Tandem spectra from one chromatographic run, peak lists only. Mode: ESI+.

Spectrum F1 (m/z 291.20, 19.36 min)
(150.9755,3),(153.0661,2),(189.0729,3),(193.0793,6),(203.2415,4),(205.2069,3),(207.0633,4),(213.2122,4),(215.0573,4),(216.9968,3),(227.2080,5),(231.0561,8),(233.0522,16),(235.1360,4),(245.0896,15),(246.0968,3),(247.1556,4),(249.1330,6),(255.2697,8),(259.0927,5),(261.1353,4),(263.1738,7),(273.0487,100),(274.1740,5),(276.1615,3).

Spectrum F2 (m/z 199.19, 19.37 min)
(80.8884,10),(82.0597,9),(82.9043,20),(83.8929,12),(94.9095,9),(95.9037,15),(96.8966,12),(97.9219,14),(108.0836,11),(111.1201,9),(111.9811,11),(113.9836,6),(122.1281,12),(125.0285,5),(129.0582,6),(138.1113,7),(138.9730,12),(142.9999,19),(152.8782,12),(154.8672,6),(156.0960,6),(156.8613,31),(157.9591,12),(163.1378,24),(170.0450,5),(171.0941,42),(181.0885,100),(182.1729,16).

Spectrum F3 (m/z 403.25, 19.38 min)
(189.1004,3),(193.0971,3),(236.9969,2),(251.0496,4),(262.9688,3),(275.1536,3),(295.2556,3),(303.2822,3),(315.2070,3),(319.0278,2),(321.2055,4),(328.8654,2),(329.3836,2),(339.1353,8),(341.2087,9),(343.2257,5),(344.9995,3),(349.3526,3),(357.1412,25),(358.0562,4),(359.1184,10),(360.0835,5),(361.1526,3),(366.6583,2),(367.1831,17),(374.3979,3),(385.0607,100),(386.0334,12).

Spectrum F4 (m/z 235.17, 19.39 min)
(109.0882,4),(123.0337,4),(133.1096,3),(137.0723,3),(145.1797,4),(147.0654,5),(160.9962,10),(164.1293,3),(164.9926,4),(171.1477,5),(173.1915,8),(175.0849,31),(176.0976,11),(177.1666,8),(179.0125,45),(189.1362,25),(190.1135,3),(191.0812,9),(192.0466,5),(192.9552,26),(193.9982,5),(199.1971,6),(205.0167,3),(206.1234,4),(206.9914,17),(217.0318,100),(218.1233,10),(220.2014,6).

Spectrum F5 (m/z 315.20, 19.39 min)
(157.0212,2),(161.0621,2),(173.0074,4),(197.1868,2),(205.0774,3),(209.1083,4),(213.0155,5),(216.9675,3),(227.1382,4),(229.0958,2),(231.0274,2),(233.1262,6),(235.0760,2),(237.1031,2),(240.9498,15),(243.1603,2),(251.1552,9),(253.1188,3),(255.2216,12),(259.1443,3),(261.1213,3),(269.1718,25),(273.2914,7),(279.1357,26),(287.0584,5),(297.1042,100),(298.1999,3),(300.1900,2).

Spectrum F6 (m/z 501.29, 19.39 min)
(249.1189,3),(337.2473,3),(355.0059,6),(373.0010,16),(374.4118,3),(401.1868,3),(411.4530,4),(415.3533,3),(421.1029,4),(423.2681,3),(425.4400,3),(429.2449,4),(437.0574,5),(439.4110,5),(441.3279,7),(443.1773,3),(447.1586,3),(450.0760,3),(454.8546,6),(455.3597,6),(457.3406,12),(459.4641,4),(465.3092,17),(469.0587,3),(471.6631,3),(473.2146,3),(483.0869,100),(484.0510,7).

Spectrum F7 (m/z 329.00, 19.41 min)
(98.9771,5),(174.9866,16),(176.9484,9),(203.0418,2),(214.1977,3),(223.2023,3),(227.0696,4),(231.1467,4),(243.1368,3),(245.1082,37),(246.9795,3),(250.8576,55),(252.8267,100),(255.2325,3),(259.0883,3),(266.7607,3),(269.2576,8),(273.2266,4),(283.0813,21),(284.1918,4),(285.2014,4),(287.1578,4),(293.1096,12),(300.1577,4),(301.2049,5),(310.0842,11),(311.1103,71),(311.9494,6).

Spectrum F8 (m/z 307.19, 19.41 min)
(173.1017,3),(205.1237,3),(219.1077,7),(225.0898,2),(233.2247,2),(243.2185,3),(245.1319,6),(247.0392,10),(251.1179,2),(253.2011,2),(261.0156,22),(263.1446,4),(265.1264,3),(271.1606,14),(279.1402,6),(288.1823,5),(289.0578,100),(290.2037,7).

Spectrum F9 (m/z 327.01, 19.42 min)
(174.9135,20),(241.0378,3),(250.8745,100),(266.2382,3),(267.1349,6),(269.1195,5),(270.1186,6),(280.1511,2),(281.2312,13),(283.2330,4),(284.2272,3),(285.1391,3),(291.0496,4),(295.1179,5),(299.0326,5),(308.0887,10),(309.1074,54),(310.1198,2).

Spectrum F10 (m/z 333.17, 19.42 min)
(225.1956,2),(229.2640,3),(232.9755,2),(237.1918,3),(245.1476,3),(251.2438,2),(255.0091,7),(257.0707,2),(269.0782,6),(271.3112,3),(273.0662,7),(275.2944,2),(287.0252,10),(288.9949,3),(291.2354,2),(297.2411,15),(301.0284,3),(303.2255,2),(305.0735,6),(315.1074,100),(316.0100,4).

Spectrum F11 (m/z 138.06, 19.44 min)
(54.9516,2),(57.0264,4),(81.1125,3),(83.9468,5),(93.8646,4),(95.0254,5),(95.9280,100),(110.0266,54),(111.0360,3),(114.8630,8),(120.0745,61),(121.1452,8),(122.9863,3).

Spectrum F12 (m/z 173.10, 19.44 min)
(66.9329,6),(94.9527,63),(127.0817,4),(128.0904,2),(128.9311,10),(130.1223,7),(130.9791,25),(131.8482,77),(137.0076,2),(141.0345,3),(143.0561,29),(144.9905,100),(155.0603,36),(156.0302,6),(158.1817,9).

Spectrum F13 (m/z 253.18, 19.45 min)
(139.1267,3),(147.1755,3),(175.0397,2),(179.0545,5),(192.9867,8),(194.9812,2),(197.1572,7),(207.1945,8),(209.0992,3),(211.1174,6),(217.0750,4),(221.0307,6),(224.0043,3),(225.0455,8),(235.0845,100),(235.9991,4),(238.1753,2).

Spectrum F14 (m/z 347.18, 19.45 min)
(165.0457,2),(213.0190,2),(218.9598,3),(220.1087,2),(231.0207,2),(233.2319,2),(237.0842,2),(241.2311,3),(265.2846,3),(267.2409,2),(269.1241,3),(271.2730,2),(273.0468,2),(283.1570,6),(285.1786,3),(287.1418,11),(289.2140,3),(293.1271,2),(301.1368,18),(302.0485,2),(303.0332,3),(305.0927,4),(311.1630,14),(315.1370,5),(318.9638,2),(328.2086,4),(329.0995,100),(330.0013,7).

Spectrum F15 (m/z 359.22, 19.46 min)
(163.0122,3),(199.1848,5),(213.1688,8),(217.0544,3),(221.1652,4),(223.2025,9),(225.1762,4),(232.0889,4),(232.8702,4),(243.2178,3),(249.1247,3),(253.1533,6),(281.3105,7),(295.2480,5),(297.0435,5),(299.2084,17),(301.1631,6),(303.0421,4),(305.2612,3),(313.1685,21),(314.2475,6),(315.1758,12),(323.1987,22),(327.1563,4),(329.0493,3),(331.2682,13),(341.0834,100),(342.1235,11).

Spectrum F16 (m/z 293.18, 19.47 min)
(159.1808,3),(175.2110,4),(192.9864,2),(194.8969,2),(197.0216,2),(205.1460,3),(207.1183,2),(208.9175,3),(215.0753,3),(217.0216,5),(219.1591,15),(220.1413,4),(229.0952,2),(231.1381,5),(233.2090,8),(235.2958,3),(237.2336,4),(239.1615,3),(247.0703,18),(249.0497,6),(251.0851,8),(257.0104,11),(260.9546,7),(265.1184,8),(274.1104,5),(275.0542,100),(276.1257,5).

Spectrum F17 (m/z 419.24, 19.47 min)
(210.1364,3),(223.0770,3),(245.2527,3),(273.2458,3),(277.1323,5),(291.9046,5),(303.0219,3),(313.2067,5),(317.3047,3),(327.0578,3),(329.1145,5),(347.2411,3),(355.1456,5),(356.3052,3),(359.0319,7),(360.2064,3),(363.1979,5),(365.1921,3),(373.0707,14),(374.0733,39),(374.8503,4),(375.3598,3),(376.7068,3),(383.1465,25),(387.1736,6),(390.9394,4),(401.1097,100),(402.1111,3).

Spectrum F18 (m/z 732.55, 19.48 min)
(242.0851,10),(371.0577,9),(385.1457,32),(390.2432,11),(415.9866,16),(534.8708,10),(554.0070,9),(560.4312,8),(569.2308,9),(604.3512,24),(605.9227,9),(610.2966,12),(618.4475,11),(630.9522,11),(632.3548,13),(634.3204,19),(651.1385,11),(669.0141,18),(671.3958,23),(672.6867,24),(678.1962,8),(687.8889,15),(688.5506,48),(696.5978,27),(697.2014,10),(704.1947,10),(714.1958,100),(714.9255,41).

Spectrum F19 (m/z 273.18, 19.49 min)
(132.9969,9),(157.0258,3),(167.0622,8),(170.9396,4),(173.1429,3),(174.9678,6),(185.0343,2),(187.1683,2),(199.1554,6),(200.9576,5),(203.1910,3),(211.1922,3),(213.0429,11),(214.1338,4),(215.1388,5),(217.1669,8),(227.0276,18),(228.1362,5),(229.0891,8),(230.9417,12),(237.1230,8),(240.9177,4),(243.2843,2),(244.9745,21),(255.1040,100),(256.1124,4),(258.2267,2).

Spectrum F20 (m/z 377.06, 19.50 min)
(187.0572,3),(189.0449,4),(230.9729,11),(232.0871,4),(315.2336,2),(319.0839,2),(330.1963,2),(331.0653,8),(332.1397,4),(333.2311,5),(341.0750,8),(349.0934,2),(358.1173,17),(359.0409,100),(360.1753,3).

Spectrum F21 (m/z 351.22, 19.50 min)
(223.0592,3),(229.1923,3),(241.1680,2),(246.8905,2),(261.1464,3),(265.2072,3),(271.2261,2),(273.1338,7),(275.1137,2),(277.2514,5),(281.1709,2),(287.1516,6),(288.1553,8),(289.2710,3),(291.2205,5),(293.0703,3),(295.1925,2),(305.1876,15),(315.1859,17),(319.0204,3),(323.1775,8),(333.1226,100),(334.1113,5).

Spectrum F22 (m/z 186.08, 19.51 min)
(87.8738,2),(110.0876,2),(126.0400,29),(126.9511,9),(130.0485,2),(137.9825,7),(140.0616,5),(142.0010,4),(142.8447,3),(143.9145,30),(153.9816,2),(156.1524,3),(158.2062,2),(168.0172,100).

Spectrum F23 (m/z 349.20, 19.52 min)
(245.1351,6),(267.1865,2),(269.2527,3),(285.1006,9),(287.0505,4),(289.0969,6),(295.2391,3),(303.1223,18),(313.1032,14),(331.1227,100),(332.0270,5).

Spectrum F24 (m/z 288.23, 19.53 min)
(87.9516,15),(114.9219,4),(117.0122,100),(131.0045,57),(173.0612,97),(175.1949,8),(184.0289,5),(200.1231,4),(213.0558,3),(214.2057,9),(215.1610,3),(216.1121,4),(218.1999,5),(224.0894,6),(228.1252,8),(229.1135,4),(230.2316,3),(241.9056,3),(244.1102,7),(244.9146,6),(246.0601,3),(252.0752,5),(253.1175,3),(256.1404,4),(260.0114,5),(261.0457,6),(270.0609,60),(271.0628,10).

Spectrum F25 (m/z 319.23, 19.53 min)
(221.0113,3),(231.1095,2),(233.2281,2),(237.0288,3),(245.1387,4),(255.2046,14),(257.2007,2),(259.2690,4),(263.1914,3),(265.0551,3),(273.1057,30),(275.1351,5),(277.1463,2),(283.0761,14),(286.9566,3),(291.1019,6),(301.1543,100),(301.9428,4).

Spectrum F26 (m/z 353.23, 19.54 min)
(135.0195,2),(210.9932,3),(222.8327,2),(235.2318,2),(240.9402,3),(257.1609,3),(261.3161,2),(265.2796,3),(279.1808,2),(281.2059,2),(289.2179,4),(290.2989,3),(291.1126,2),(293.2649,4),(294.8258,2),(296.9745,3),(307.1906,9),(309.3177,3),(311.3485,6),(317.0494,12),(321.2055,5),(325.1890,4),(334.2069,2),(335.0473,100),(336.0730,13).

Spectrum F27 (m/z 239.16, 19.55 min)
(88.9123,2),(123.0447,2),(133.0638,7),(137.0839,6),(147.0473,15),(151.0151,3),(152.9543,4),(155.0717,2),(160.9432,4),(163.1167,3),(164.9864,37),(167.1391,2),(168.9575,3),(175.0423,14),(178.9599,8),(183.2022,8),(193.1350,25),(194.0719,2),(194.9999,5),(197.0558,20),(203.1953,12),(207.1524,7),(209.0442,3),(210.9657,13),(217.9746,2),(221.0385,100),(222.0226,7),(224.0167,4).

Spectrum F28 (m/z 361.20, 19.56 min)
(186.9851,2),(189.0596,5),(191.0928,3),(211.2291,3),(233.1110,3),(235.1777,2),(239.2537,3),(261.0013,3),(281.1895,4),(283.1900,3),(287.2258,4),(288.9917,3),(297.1630,10),(299.2133,2),(301.1762,12),(305.1592,3),(307.2018,3),(313.7458,2),(315.1653,20),(316.0756,6),(317.0532,6),(318.0053,3),(324.9990,26),(329.0781,4),(333.2300,6),(342.4182,9),(343.1112,100),(344.0621,5).

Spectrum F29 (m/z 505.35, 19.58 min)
(293.0797,3),(337.1306,17),(359.1835,5),(377.1826,4),(378.2877,2),(433.3256,3),(439.1107,3),(441.0677,3),(442.0375,2),(444.9347,3),(449.1696,4),(451.2211,3),(458.7366,4),(459.2821,8),(460.1989,3),(461.0829,4),(461.7116,2),(469.1579,41),(487.1238,100),(487.8858,4),(488.3901,2).

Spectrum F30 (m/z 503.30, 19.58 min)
(263.2093,3),(299.1792,2),(319.2170,2),(343.4213,3),(345.2247,2),(351.0682,2),(375.1503,17),(422.9839,4),(424.9496,3),(439.2388,10),(441.2505,7),(443.2574,7),(445.4082,4),(446.7903,3),(448.9640,4),(453.3004,3),(457.1373,15),(458.7408,3),(459.3457,7),(460.1663,4),(461.2683,4),(467.1688,20),(468.1533,5),(471.1417,3),(475.2959,3),(485.0465,100),(485.6540,3),(486.3917,3).

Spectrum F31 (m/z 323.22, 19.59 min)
(195.0215,100),(225.0996,2),(235.2599,3),(241.2610,3),(245.1677,2),(249.0832,3),(251.0540,6),(259.0723,5),(261.1852,2),(263.0901,10),(265.1465,2),(267.1064,3),(267.8751,5),(269.1392,3),(277.0717,17),(278.2352,2),(287.0874,13),(291.0115,3),(295.0908,4),(305.0944,88),(306.1753,8).

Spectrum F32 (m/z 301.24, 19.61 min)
(137.1500,4),(149.0704,63),(155.0901,4),(161.0860,2),(173.0163,11),(185.1666,2),(187.1626,3),(191.1828,3),(199.2120,4),(201.0758,3),(213.1265,3),(219.1119,3),(225.2154,3),(227.2014,5),(237.1851,4),(241.1710,13),(243.0517,3),(245.2557,4),(247.1661,5),(255.0758,24),(257.1548,5),(259.1344,6),(265.0434,22),(269.0069,3),(273.1573,11),(283.0994,100),(284.1549,5),(286.0162,2).

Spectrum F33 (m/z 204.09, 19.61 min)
(84.1165,2),(125.9493,69),(138.0598,13),(158.1100,2),(162.1024,5),(163.1037,2),(167.9002,41),(176.1025,6),(185.9809,100),(186.8951,3).

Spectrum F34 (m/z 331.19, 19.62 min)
(175.1124,3),(203.2056,3),(213.2169,2),(215.1968,3),(225.2574,5),(239.2340,3),(241.1857,3),(243.2829,3),(253.0787,7),(254.8296,2),(257.2421,6),(259.1146,2),(261.0153,3),(267.2402,5),(269.0788,6),(271.1186,9),(273.0848,4),(285.1556,14),(287.1656,8),(289.1843,6),(295.1651,12),(299.1451,2),(303.0331,6),(313.0765,100),(314.2362,6).

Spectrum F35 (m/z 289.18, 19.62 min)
(87.9730,5),(116.9995,31),(118.0612,3),(131.0142,20),(151.0392,7),(170.9910,10),(173.0283,21),(174.1914,5),(175.0325,3),(185.0905,3),(189.2117,5),(204.9663,2),(211.1225,4),(213.1192,2),(215.0421,5),(217.0734,2),(225.0701,3),(229.0876,11),(231.1318,2),(233.0708,5),(243.1036,16),(245.0873,8),(247.0379,7),(253.2474,11),(261.0820,9),(271.1038,100),(272.0984,4).

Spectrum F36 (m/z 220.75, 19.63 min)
(133.1593,5),(136.9670,4),(138.0473,4),(146.9273,6),(150.1140,7),(160.0478,6),(161.0553,26),(161.9984,5),(163.1077,6),(164.1131,4),(165.0458,15),(174.1405,11),(175.1900,18),(176.1222,10),(177.1194,18),(178.0271,16),(179.0144,24),(184.2184,4),(185.0549,5),(189.0013,8),(191.1748,4),(192.1664,15),(193.0697,20),(202.0069,65),(203.0842,100),(204.1386,19),(205.0087,6),(205.9323,4).

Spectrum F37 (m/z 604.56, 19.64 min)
(297.1694,5),(345.1685,4),(421.2025,6),(422.9318,4),(439.2352,6),(459.1239,8),(477.0559,11),(479.1983,4),(493.1978,7),(517.1654,9),(522.5226,7),(523.3328,5),(523.9598,5),(540.9065,12),(543.5134,4),(544.0992,7),(546.2225,5),(547.2836,10),(549.9589,6),(554.1445,5),(558.3311,4),(559.1750,7),(560.1287,25),(561.1544,4),(568.3127,28),(569.2441,10),(586.1212,100),(587.1377,48).

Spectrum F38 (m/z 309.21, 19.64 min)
(207.0098,3),(229.1118,2),(235.2037,2),(237.0833,3),(245.1470,6),(247.1610,3),(248.9705,4),(252.9505,5),(255.1022,3),(263.1501,17),(265.3050,4),(266.9540,3),(273.1960,14),(277.2010,2),(281.1743,9),(291.1012,100),(292.0745,8).

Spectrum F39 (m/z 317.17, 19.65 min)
(121.0473,3),(173.1500,3),(179.2009,2),(183.1133,2),(185.1447,3),(187.1778,4),(201.0819,4),(207.0121,6),(209.1436,2),(215.1584,3),(225.2242,5),(229.2001,4),(235.1512,3),(239.1997,4),(243.1753,5),(252.8383,2),(255.2812,7),(257.1187,8),(258.9842,2),(261.0255,3),(271.1223,27),(273.1715,8),(275.1566,7),(281.2246,14),(285.1490,2),(289.0508,12),(299.0697,100).

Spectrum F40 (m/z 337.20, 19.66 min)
(208.9681,3),(223.0936,3),(235.1370,4),(259.1383,2),(263.0199,4),(273.0562,6),(277.1179,6),(281.1199,3),(283.2938,3),(291.1746,12),(292.2183,3),(293.2023,6),(295.1750,4),(301.1469,15),(305.1443,3),(309.1075,5),(319.0532,100),(320.0634,3).

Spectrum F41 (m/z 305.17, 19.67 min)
(187.0279,6),(189.1173,2),(199.0706,2),(201.0501,3),(203.1491,4),(207.2277,2),(211.1003,2),(217.1673,2),(223.1784,2),(227.2063,3),(231.0842,7),(241.1337,6),(243.1806,5),(245.1249,6),(247.0795,4),(249.0955,4),(251.2246,3),(259.0271,18),(260.0679,2),(261.1027,7),(263.1499,9),(269.2482,19),(277.1763,4),(286.2063,6),(287.1215,100),(288.0617,6).

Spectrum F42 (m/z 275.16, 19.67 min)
(125.1022,2),(133.0886,2),(161.0019,2),(162.0634,3),(177.0780,2),(187.1467,6),(189.1841,5),(197.1798,4),(201.1617,5),(205.0602,3),(211.1155,3),(212.9967,3),(215.0092,19),(217.2581,6),(219.0331,15),(229.0323,12),(229.9824,3),(231.1083,11),(233.2616,4),(239.2038,8),(243.1187,2),(246.1008,5),(247.2367,10),(257.0749,100),(258.0741,6),(260.1354,2).

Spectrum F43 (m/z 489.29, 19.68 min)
(207.1487,3),(273.1510,3),(277.2328,4),(305.0518,3),(317.1654,3),(332.8921,4),(361.3775,4),(362.1354,4),(367.0915,5),(387.0302,3),(389.4038,3),(409.3201,3),(425.0502,11),(426.1360,4),(427.2434,6),(429.1628,4),(435.2084,5),(443.1037,12),(444.0177,3),(445.1893,9),(447.2995,3),(453.2437,32),(454.1287,3),(457.1979,4),(461.5590,3),(470.1733,4),(471.1101,100),(472.1886,14).

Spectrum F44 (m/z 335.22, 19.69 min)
(149.0601,3),(205.1090,3),(207.0575,3),(239.2287,2),(247.2053,3),(253.1111,4),(257.1109,3),(261.1053,4),(271.1735,7),(275.1177,6),(281.2973,4),(289.0679,17),(291.1208,5),(293.1440,3),(299.1294,19),(303.1561,2),(307.2437,6),(317.0775,100),(318.0450,6).

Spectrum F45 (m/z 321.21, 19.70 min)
(187.1443,2),(233.0195,4),(235.1995,2),(237.2283,4),(243.1415,3),(245.2387,2),(246.9708,4),(249.1863,3),(251.2799,2),(257.0379,4),(259.0224,5),(261.0155,8),(267.2012,2),(275.1904,17),(276.1145,3),(277.0018,5),(279.0609,3),(285.1479,19),(289.2491,3),(293.0272,6),(303.1019,100),(304.1839,4).

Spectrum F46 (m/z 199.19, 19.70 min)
(68.8879,10),(69.9487,6),(81.0210,5),(82.9984,6),(84.0586,5),(90.9546,4),(97.0315,12),(98.0021,20),(108.1162,10),(111.0975,4),(111.9498,5),(115.0946,5),(124.9982,5),(126.0294,12),(128.9548,6),(135.0011,4),(139.0817,4),(143.0362,13),(153.0376,12),(154.1283,5),(155.0490,10),(156.1886,5),(157.0794,33),(158.0946,7),(163.1829,6),(171.0075,24),(180.9789,100),(182.1882,5).

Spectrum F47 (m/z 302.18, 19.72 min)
(149.9863,2),(163.0992,3),(169.1547,3),(186.0610,17),(213.1612,2),(215.1510,16),(224.2326,2),(228.0754,4),(231.1477,2),(231.9899,100),(242.1942,2),(246.0464,2),(255.1250,3),(256.1281,75),(257.0989,4),(258.3083,3),(259.2442,2),(260.0831,7),(266.2678,2),(273.9066,4),(283.1273,6),(284.0474,91),(285.1935,5).

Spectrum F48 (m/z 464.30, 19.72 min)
(185.1940,3),(279.0865,2),(295.1678,2),(307.2050,2),(318.0149,3),(331.2081,3),(336.1041,4),(337.3553,2),(346.1346,2),(386.9553,2),(400.1075,3),(401.1007,9),(418.6948,4),(419.2168,7),(420.1031,7),(421.1005,3),(427.3214,5),(428.2308,47),(429.1726,7),(445.2111,13),(446.2014,100),(447.1222,23).

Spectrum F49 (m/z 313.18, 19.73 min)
(141.1175,3),(163.2084,3),(175.1601,3),(185.1517,3),(201.2440,3),(202.0715,3),(210.9724,5),(213.0763,3),(215.1682,3),(224.9716,4),(227.0367,3),(229.1530,11),(231.1132,7),(238.9938,7),(249.2148,10),(251.0980,3),(253.2128,11),(255.1395,4),(257.0975,5),(267.1968,14),(269.1786,5),(271.1848,7),(277.0963,14),(281.0818,4),(283.0054,3),(285.0326,16),(295.1021,100),(296.0885,5).

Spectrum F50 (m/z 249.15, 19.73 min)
(106.9705,2),(121.0603,2),(133.1225,3),(149.1870,2),(150.9599,2),(160.9084,4),(163.1007,2),(175.0442,6),(179.0547,2),(184.9896,3),(189.1396,12),(191.1595,4),(193.1135,6),(202.9522,25),(204.0228,3),(207.1138,6),(213.1554,6),(221.0523,8),(231.0587,100),(232.2032,6),(234.1340,3).

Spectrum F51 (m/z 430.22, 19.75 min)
(191.1608,12),(219.9327,3),(222.0391,8),(262.1666,3),(275.9227,4),(294.0245,6),(302.2703,3),(306.1561,7),(312.0335,3),(330.2012,3),(348.2237,3),(350.2540,3),(356.4352,4),(366.3425,3),(368.1933,8),(370.0803,3),(374.1253,3),(376.1574,3),(383.2003,3),(384.2192,15),(385.1676,6),(386.2422,5),(394.1452,15),(395.1953,5),(402.1947,5),(411.2277,9),(412.1824,100),(413.0009,9).

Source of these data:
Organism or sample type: Spheciospongia vesparium
Acquired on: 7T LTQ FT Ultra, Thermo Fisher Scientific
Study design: Dissolved organic matter in reef seawater was profiled to test how sponge metabolism changes its composition. Seawater entering (inhalant) and exiting (exhalent) two Caribbean sponge species was compared with off reef seawater.
Sample: treatment: inhalant reef water; material: seawater dissolved organic matter extract; method: reverse phase LC, positive ESI, FT-ICR; setting: near-shore hard bottom reef
Project: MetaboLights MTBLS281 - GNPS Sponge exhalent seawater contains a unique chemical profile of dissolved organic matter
